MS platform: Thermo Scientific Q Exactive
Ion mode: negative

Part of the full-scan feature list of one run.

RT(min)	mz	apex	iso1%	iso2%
16.74	95.010	1.3e5	-	-
16.74	157.053	1.1e5	-	-
16.74	89.051	4.5e4	-	-
16.74	157.976	3.6e4	-	-
16.75	96.960	2.0e5	-	-
16.75	192.958	1.4e5	-	-
16.75	96.985	7.7e4	-	-
16.75	155.065	5.5e4	-	-
16.75	167.983	5.3e4	-	-
16.76	146.966	3.2e5	-	-
16.78	154.940	5.5e4	-	-
16.79	94.951	1.3e5	-	-
16.79	91.030	4.0e4	-	-
16.79	122.025	3.9e4	-	-
16.80	270.003	1.7e5	-	-
16.80	116.035	7.5e4	-	-
16.80	145.098	4.6e4	-	-
16.82	162.940	2.6e5	-	-
16.83	365.052	4.7e4	-	-
16.83	180.042	4.0e4	-	-
16.84	157.054	3.7e5	-	-
16.84	271.999	6.8e4	-	-
16.84	117.056	6.7e4	-	-
16.84	89.051	4.4e4	-	-
16.84	428.857	3.9e4	-	-
16.85	95.980	4.0e5	-	-
16.85	96.939	2.0e5	-	-
16.85	330.880	1.3e5	-	-
16.85	94.951	1.3e5	-	-
16.85	161.945	6.6e4	-	-
16.85	95.025	5.8e4	-	-
16.85	117.955	4.3e4	-	-
16.86	116.960	2.6e5	-	-
16.86	109.041	1.0e5	-	-
16.86	95.986	7.8e4	-	-
16.86	132.946	5.2e4	-	-
16.87	95.010	1.2e5	-	-
16.87	174.955	4.2e4	-	-
16.88	238.859	1.3e5	-	-
16.88	150.947	4.9e4	-	-
16.89	160.949	3.5e5	-	-
16.89	294.903	3.0e5	-	-
16.89	232.903	1.7e5	-	-
16.89	196.926	1.2e5	-	-
16.89	334.839	1.1e5	-	-
16.89	116.978	7.7e4	-	-
16.89	298.862	5.6e4	-	-
16.89	336.818	4.5e4	-	-
16.89	330.956	4.0e4	-	-
16.89	72.969	3.8e4	-	-
16.90	252.893	2.5e5	-	-
16.90	212.957	2.5e5	-	-
16.90	256.947	1.9e5	-	-
16.90	292.924	1.8e5	-	-
16.90	230.914	1.2e5	-	-
16.90	296.883	1.2e5	-	-
16.90	157.005	9.4e4	-	-
16.90	270.935	8.9e4	-	-
16.90	134.926	5.6e4	-	-
16.90	139.976	5.5e4	-	-
16.90	144.973	5.5e4	-	-
16.90	292.828	4.7e4	-	-
16.90	139.995	4.2e4	-	-
16.90	210.882	3.7e4	-	-
16.91	290.935	1.1e5	-	-
16.91	78.981	6.2e4	-	-
16.91	264.960	5.3e4	-	-
16.91	214.956	4.3e4	-	-
16.91	194.956	4.3e4	-	-
16.92	296.901	8.2e4	-	-
16.92	216.994	7.9e4	-	-
16.92	358.800	4.1e4	-	-
16.93	112.986	2.3e5	-	-
16.93	97.000	2.0e5	-	-
16.93	276.854	1.5e5	-	-
16.93	222.885	1.1e5	-	-
16.93	256.966	1.1e5	-	-
16.93	320.863	6.5e4	-	-
16.93	378.886	5.9e4	-	-
16.93	279.933	5.7e4	-	-
16.93	320.844	5.7e4	-	-
16.93	130.135	4.7e4	-	-
16.93	412.883	4.2e4	-	-
16.93	157.986	3.8e4	-	-
16.94	314.906	2.9e5	-	-
16.94	318.864	2.4e5	-	-
16.94	194.908	1.6e5	-	-
16.94	238.917	1.2e5	-	-
16.94	282.888	5.5e4	-	-
16.94	256.864	4.7e4	-	-
16.94	316.904	4.1e4	-	-
16.94	336.894	3.7e4	-	-
16.95	214.940	1.8e5	-	-
16.95	216.929	1.7e5	-	-
16.95	280.909	1.6e5	-	-
16.95	180.952	1.2e5	-	-
16.95	98.974	1.1e5	-	-
16.95	198.963	7.9e4	-	-
16.95	304.870	7.3e4	-	-
16.95	240.890	7.2e4	-	-
16.95	197.987	7.0e4	-	-
16.95	312.917	6.2e4	-	-
16.95	358.857	6.1e4	-	-
16.95	272.895	5.9e4	-	-
16.95	402.847	5.1e4	-	-
16.95	364.891	5.0e4	-	-
16.95	255.971	4.7e4	-	-
16.95	338.867	4.2e4	-	-
16.95	122.025	3.9e4	-	-
16.95	258.929	3.7e4	-	-
16.95	130.041	3.7e4	-	-
16.95	168.981	3.5e4	-	-
16.95	404.826	3.5e4	-	-
16.96	276.950	3.6e5	-	-
16.96	260.880	2.7e5	-	-
16.96	131.083	2.2e5	-	-
16.96	274.961	1.6e5	-	-
16.96	326.852	1.6e5	-	-
16.96	143.970	1.1e5	-	-
16.96	342.826	8.6e4	-	-
16.96	362.912	8.0e4	-	-
16.96	118.952	7.4e4	-	-
16.96	92.025	5.2e4	-	-
16.96	336.888	4.9e4	-	-
16.96	88.998	4.8e4	-	-
16.96	374.927	4.6e4	-	-
16.96	136.962	4.5e4	-	-
16.96	388.852	4.0e4	-	-
16.97	280.927	1.6e5	-	-
16.97	296.959	5.1e4	-	-
16.97	424.829	4.6e4	-	-
16.98	294.961	3.7e5	-	-
16.98	240.973	2.3e5	-	-
16.98	256.921	1.3e5	-	-
16.98	396.909	1.2e5	-	-
16.98	304.889	9.2e4	-	-
16.98	320.920	7.3e4	-	-
16.98	206.911	7.2e4	-	-
16.98	80.012	7.1e4	-	-
16.98	166.082	4.2e4	-	-
16.98	246.904	4.1e4	-	-
16.99	384.894	3.3e5	-	-
16.99	119.035	3.0e5	-	-
16.99	134.973	2.3e5	-	-
16.99	97.000	1.4e5	-	-
16.99	408.855	1.0e5	-	-
16.99	386.873	8.5e4	-	-
16.99	366.844	6.8e4	-	-
16.99	254.932	6.2e4	-	-
16.99	284.898	5.5e4	-	-
16.99	372.878	4.6e4	-	-
16.99	338.969	4.2e4	-	-
17.00	336.971	3.1e5	-	-
17.00	392.881	2.5e5	-	-
17.00	342.883	2.0e5	-	-
17.00	201.020	1.9e5	-	-
17.00	400.868	1.5e5	-	-
17.00	370.899	1.5e5	-	-
17.00	350.870	1.3e5	-	-
17.00	279.990	1.2e5	-	-
17.00	198.982	1.1e5	-	-
17.00	296.943	9.6e4	-	-
17.00	288.896	9.1e4	-	-
17.00	224.916	8.4e4	-	-
17.00	254.961	7.8e4	-	-
17.00	378.962	6.9e4	-	-
17.00	176.044	6.0e4	-	-
17.00	386.892	5.0e4	-	-
17.00	348.917	4.6e4	-	-
17.00	148.973	4.3e4	-	-
17.00	145.087	4.0e4	-	-
17.01	310.878	2.9e5	-	-
17.01	458.967	2.3e5	-	-
17.01	466.897	2.0e5	-	-
17.01	346.938	1.9e5	-	-
17.01	482.928	1.7e5	-	-
17.01	264.935	1.6e5	-	-
17.01	320.914	1.2e5	-	-
17.01	358.953	9.3e4	-	-
17.01	424.886	9.2e4	-	-
17.01	248.940	7.2e4	-	-
17.01	322.893	7.1e4	-	-
17.01	444.915	6.9e4	-	-
17.01	260.937	6.5e4	-	-
17.01	178.896	3.9e4	-	-
17.02	442.935	3.5e5	-	-
17.02	380.935	3.2e5	-	-
17.02	400.925	2.5e5	-	-
17.02	222.915	2.5e5	-	-
17.02	408.912	2.4e5	-	-
17.02	240.947	2.2e5	-	-
17.02	334.896	2.0e5	-	-
17.02	418.974	1.7e5	-	-
17.02	452.902	1.2e5	-	-
17.02	402.917	1.1e5	-	-
17.02	206.950	8.8e4	-	-
17.02	272.922	8.5e4	-	-
17.02	416.842	7.9e4	-	-
17.02	498.845	6.9e4	-	-
17.02	370.918	6.7e4	-	-
